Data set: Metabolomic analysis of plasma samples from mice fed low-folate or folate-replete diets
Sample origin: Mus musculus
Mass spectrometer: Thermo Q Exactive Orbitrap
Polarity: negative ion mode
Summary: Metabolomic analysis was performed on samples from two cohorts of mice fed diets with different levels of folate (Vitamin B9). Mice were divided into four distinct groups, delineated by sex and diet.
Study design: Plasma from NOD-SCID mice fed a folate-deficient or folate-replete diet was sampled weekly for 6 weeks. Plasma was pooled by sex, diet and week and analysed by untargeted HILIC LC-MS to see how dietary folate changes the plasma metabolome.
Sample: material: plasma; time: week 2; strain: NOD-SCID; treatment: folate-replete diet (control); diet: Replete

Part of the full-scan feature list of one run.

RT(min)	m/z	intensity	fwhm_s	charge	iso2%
4.09	309.102	6.2e4	37	-	-
4.09	273.977	3.9e4	13	-	-
4.11	107.050	2.7e5	17	-	-
4.11	195.114	8.0e4	26	-	-
4.11	472.141	6.5e4	14	-	-
4.11	199.062	3.4e4	68	-	-
4.13	172.098	9.3e4	30	-	-
4.13	155.072	6.2e4	15	-	-
4.13	201.018	4.4e4	13	-	-
4.13	106.043	3.9e4	14	-	-
4.13	380.907	3.9e4	122	-	-
4.15	180.067	3.5e4	19	-	-
4.17	148.906	1.0e5	5	-	-
4.17	165.056	7.1e4	20	-	-
4.17	136.992	6.5e4	19	-	-
4.17	135.945	4.3e4	202	-	-
4.17	390.124	3.8e4	18	-	-
4.19	222.078	4.6e5	23	1	-
4.19	115.040	3.9e5	27	1	-
4.21	353.001	1.3e5	18	-	-
4.21	164.987	5.1e4	15	-	-
4.25	271.130	6.2e4	39	-	-
4.25	136.052	4.1e4	124	-	-
4.25	120.057	4.0e4	179	-	-
4.25	148.052	3.4e4	187	-	-
4.27	188.093	2.4e5	30	-	-
4.27	178.881	1.7e5	13	-	-
4.27	225.089	7.6e4	23	-	-
4.27	111.009	6.1e4	17	-	-
4.27	208.029	4.7e4	15	-	-
4.29	131.072	1.9e5	30	-	-
4.29	259.130	1.2e5	38	-	-
4.29	90.954	4.6e4	10	-	-
4.31	180.879	8.0e4	12	-	-
4.31	453.200	7.5e4	33	-	-
4.31	284.992	4.6e4	12	-	-
4.31	174.955	3.7e4	50	-	-
4.33	148.907	3.7e5	15	-	-
4.33	158.083	7.0e4	31	-	-
4.33	207.088	4.1e4	60	-	-
